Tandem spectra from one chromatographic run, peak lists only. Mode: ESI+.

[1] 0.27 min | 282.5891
TALL at m/z 221.051, 203.041, 192.056, 185.030, 183.051, 173.030, 161.030, 155.019, 143.019, 97.028.
MEDIUM at m/z 245.051, 239.061, 215.042, 191.040, 186.030, 175.027, 174.035, 167.019, 163.027, 162.042, 157.018, 156.022, 153.040, 152.056, 150.077, 149.030, 147.040, 145.040, 144.032, 138.035, 137.029, 135.031, 131.019, 127.039, 119.019, 85.028.

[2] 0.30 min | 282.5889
TALL at m/z 221.051, 203.040, 192.058, 191.038, 185.029, 183.048, 174.034, 173.029, 161.030, 155.019, 152.058, 147.037, 143.018, 127.039, 119.019, 97.029.
MEDIUM at m/z 245.052, 187.030, 186.033, 177.008, 175.026, 167.019, 162.038, 156.045, 156.022, 153.039, 150.078, 145.035, 145.018, 144.020, 138.033, 131.019, 126.033, 121.018, 98.975, 85.027.

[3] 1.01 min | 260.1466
TALL at m/z 217.074, 180.091, 171.086.
MEDIUM at m/z 235.085, 218.078, 199.065, 181.054, 162.081, 151.070, 144.063, 127.051, 125.096, 118.047.
SHORT at m/z 191.059, 173.049, 143.107, 135.057, 107.085.

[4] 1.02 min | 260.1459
TALL at m/z 217.075, 180.091, 171.086, 118.046.
MEDIUM at m/z 235.085, 199.064, 162.081, 151.070, 144.062, 143.107, 127.051, 125.096.
SHORT at m/z 218.079, 191.058, 177.043, 173.047, 159.033, 147.033, 135.057, 109.041, 107.085.

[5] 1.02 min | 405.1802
TALL at m/z 263.080, 245.070, 235.084, 217.074, 199.064.
MEDIUM at m/z 246.073, 227.058, 218.078, 181.051.
SHORT at m/z 341.162, 264.083, 236.088, 200.070, 191.061.

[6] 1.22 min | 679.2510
TALL at m/z 365.136, 337.104.
MEDIUM at m/z 366.140, 338.107.

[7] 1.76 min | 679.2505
TALL at m/z 365.136, 337.104.
MEDIUM at m/z 366.137, 338.107.
SHORT at m/z 367.143.

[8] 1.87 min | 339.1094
TALL at m/z 337.105.
MEDIUM at m/z 163.077, 149.060, 105.033.
SHORT at m/z 339.110.

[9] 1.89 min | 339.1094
TALL at m/z 337.103, 163.077, 105.034.
MEDIUM at m/z 339.108, 149.061.
SHORT at m/z 215.023.

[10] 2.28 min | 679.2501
TALL at m/z 366.138, 365.136, 337.104.
MEDIUM at m/z 338.107.

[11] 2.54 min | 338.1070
TALL at m/z 338.108, 185.079.
MEDIUM at m/z 336.176, 161.015, 112.987, 98.975.

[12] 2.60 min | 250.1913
TALL at m/z 242.043, 215.020, 179.002, 142.123, 123.117, 117.109, 116.106, 102.090, 81.071.
MEDIUM at m/z 219.017, 146.992.

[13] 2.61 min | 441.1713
TALL at m/z 441.172.
MEDIUM at m/z 285.066, 261.064, 259.075, 252.126, 251.126, 247.088, 243.052, 233.077, 215.022, 204.075, 201.046, 149.061.
SHORT at m/z 399.075.

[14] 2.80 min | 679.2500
TALL at m/z 366.138, 365.135, 337.105.
MEDIUM at m/z 338.107.
SHORT at m/z 367.140.

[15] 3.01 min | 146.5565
TALL at m/z 105.035, 95.049.
MEDIUM at m/z 143.000, 77.038.
SHORT at m/z 56.967.

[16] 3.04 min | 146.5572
TALL at m/z 105.034, 95.048, 77.039.
MEDIUM at m/z 122.020.

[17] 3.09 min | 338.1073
TALL at m/z 338.110, 235.082, 233.074, 199.065, 122.054, 105.034.
MEDIUM at m/z 217.076, 95.049.

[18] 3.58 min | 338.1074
TALL at m/z 338.108, 267.157, 263.078, 245.071, 151.036, 149.059, 105.034.

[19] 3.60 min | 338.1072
TALL at m/z 338.107, 249.144, 225.040, 177.003, 163.072, 158.997, 107.049, 105.035.
MEDIUM at m/z 309.094.

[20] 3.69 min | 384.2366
TALL at m/z 285.065, 282.083, 267.053, 215.023, 197.013, 179.002, 149.060, 105.033.
MEDIUM at m/z 371.083, 286.070, 283.091, 249.039, 230.070, 185.083, 181.036, 176.077, 163.027, 133.089, 89.058.
SHORT at m/z 283.028, 281.123, 241.036, 233.027, 218.086, 198.016, 195.049, 194.090, 160.994, 150.063, 100.988.

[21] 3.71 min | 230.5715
TALL at m/z 215.022, 197.012, 179.001, 149.059, 105.033.
MEDIUM at m/z 216.025, 163.028, 160.991, 150.062, 106.036, 95.049, 77.038.
SHORT at m/z 198.015, 181.038, 180.005, 145.017.

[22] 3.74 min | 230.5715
TALL at m/z 215.022, 197.012, 179.001, 149.059, 105.033.
MEDIUM at m/z 216.026, 181.038, 163.028, 160.991, 150.063, 106.037, 95.049, 77.039.
SHORT at m/z 198.015, 180.004, 145.017, 119.001.

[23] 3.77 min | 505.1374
TALL at m/z 313.058, 295.049, 285.064, 267.054, 215.023, 197.012, 163.038.
MEDIUM at m/z 314.064, 296.052, 295.189, 295.153, 286.067, 268.055, 263.128, 249.043, 233.076, 181.047, 179.000, 160.992, 105.034.
SHORT at m/z 303.073, 293.168, 293.135, 287.061, 245.115, 233.030, 164.040, 151.041, 149.060, 123.043.

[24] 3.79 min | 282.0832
TALL at m/z 215.021, 197.012, 179.002, 163.027, 149.059, 105.033.
MEDIUM at m/z 249.054, 247.080, 235.089, 233.032, 229.076, 217.073, 216.027, 205.121, 181.040, 160.992, 149.093, 147.078, 145.017, 137.013, 106.034, 95.048, 77.038.
SHORT at m/z 273.098, 267.057, 135.083, 117.070, 105.070.

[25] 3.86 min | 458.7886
TALL at m/z 249.145, 233.078.
MEDIUM at m/z 285.068, 251.161, 251.128, 250.149, 247.086, 245.068, 234.082, 215.024, 197.015, 151.041, 149.058, 105.032, 89.058.
SHORT at m/z 456.226, 399.081, 319.103, 286.066, 267.057, 263.081, 261.112, 232.067, 203.111, 193.083, 177.055.

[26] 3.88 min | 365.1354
TALL at m/z 365.137, 285.064, 251.126, 215.022, 197.012, 179.001.
MEDIUM at m/z 363.174, 349.196, 321.015, 317.033, 267.053, 265.100, 247.088, 233.114, 233.070, 233.033, 216.026, 209.069, 191.057, 191.020, 160.990, 149.058, 125.097, 105.033.
SHORT at m/z 299.108, 243.100, 229.076, 163.027, 135.082.

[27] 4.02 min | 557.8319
TALL at m/z 555.194, 401.185, 389.092, 383.180, 347.154, 337.103, 285.065, 277.094, 265.093, 261.103, 259.086, 247.084, 241.077, 233.073, 229.077, 177.112, 149.060, 144.077, 137.096, 133.084, 105.032, 89.059.
MEDIUM at m/z 525.175, 385.191, 371.081, 351.173, 349.169, 278.100, 220.070, 215.016, 181.051, 166.088, 155.101, 153.092, 133.065, 124.082.

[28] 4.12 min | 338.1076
TALL at m/z 338.107, 336.179, 285.066, 215.023, 197.013, 149.059, 105.035.
MEDIUM at m/z 295.204, 149.092, 105.070.

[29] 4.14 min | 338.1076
TALL at m/z 338.105, 336.185, 267.054, 215.021, 197.012, 179.000, 109.065, 105.033.
MEDIUM at m/z 285.063, 167.070, 153.095.

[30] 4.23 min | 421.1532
TALL at m/z 421.154, 285.065, 267.053, 265.096, 247.085, 229.073, 221.106, 215.024, 197.013, 179.001.
MEDIUM at m/z 419.245, 419.200, 401.188, 383.173, 286.064, 266.095, 248.093, 233.071, 233.035, 222.108, 219.091, 216.029, 211.064, 203.094, 201.078, 193.073, 185.083, 183.067, 180.989, 167.072, 160.990, 152.995, 149.058, 123.044, 113.061, 105.031.

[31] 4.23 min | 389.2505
TALL at m/z 389.251, 217.080.
MEDIUM at m/z 247.085, 235.091, 155.107, 105.034.
SHORT at m/z 387.232, 333.174, 282.083, 265.091, 233.072, 225.102, 221.109, 218.086, 215.063, 215.026, 197.016, 189.103, 119.087.

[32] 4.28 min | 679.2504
TALL at m/z 366.140, 365.136, 337.105.
MEDIUM at m/z 338.107.
SHORT at m/z 367.138, 335.183.

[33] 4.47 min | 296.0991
TALL at m/z 215.023, 197.014, 179.000, 105.034.
MEDIUM at m/z 285.062, 267.056, 216.023, 160.991, 150.062, 149.057, 133.103, 125.061, 105.069, 95.086.
SHORT at m/z 163.076.

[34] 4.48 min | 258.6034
TALL at m/z 215.023, 163.075, 105.033.
MEDIUM at m/z 197.012, 106.036, 95.048.
SHORT at m/z 178.999, 164.079, 119.084.

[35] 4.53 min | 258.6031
TALL at m/z 215.022, 197.012, 179.002, 163.075, 105.033.
MEDIUM at m/z 216.027, 164.079, 160.992, 106.036, 95.049.
SHORT at m/z 233.033, 211.026, 198.016, 77.039.

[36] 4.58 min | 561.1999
TALL at m/z 341.090, 323.080, 313.096, 295.085, 215.022.
MEDIUM at m/z 342.095, 324.083, 314.099, 261.109, 197.012, 179.002.
SHORT at m/z 325.086, 296.088, 277.074, 255.053.

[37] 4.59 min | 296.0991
TALL at m/z 215.022, 197.013, 179.001, 163.076, 160.990, 149.060, 105.033.
MEDIUM at m/z 285.063, 275.062, 233.036, 228.097, 223.088, 216.027, 209.062, 205.084, 191.110, 133.100, 107.086, 105.069, 105.005, 95.050.

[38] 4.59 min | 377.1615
TALL at m/z 313.095, 295.086, 258.101, 215.023, 197.011, 179.001, 105.033.
MEDIUM at m/z 259.103, 216.026, 209.067, 197.083, 191.060, 160.992, 149.060.
SHORT at m/z 314.101, 296.089, 277.076, 255.054, 233.031, 206.088, 198.015, 177.066, 133.017, 106.037.

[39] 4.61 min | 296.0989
TALL at m/z 215.023, 197.011, 179.002, 149.059, 105.033.
MEDIUM at m/z 233.035, 216.030, 198.013, 163.074, 160.992, 150.061, 105.066.
SHORT at m/z 173.097, 153.092.

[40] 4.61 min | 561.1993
TALL at m/z 341.091, 323.080, 313.096, 295.085, 215.023.
MEDIUM at m/z 515.194, 342.094, 324.084, 314.099, 296.090, 261.110, 197.013, 179.001, 160.992.
SHORT at m/z 277.075, 255.053.

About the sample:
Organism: Homo sapiens
Acquired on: maXis
Preparation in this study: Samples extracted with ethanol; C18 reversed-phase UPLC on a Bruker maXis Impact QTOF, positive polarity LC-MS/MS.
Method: C18 RP-UPLC maXis Impact positive mode
Material: oral cavity swab
Clinical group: healthy late preterm infant
MassIVE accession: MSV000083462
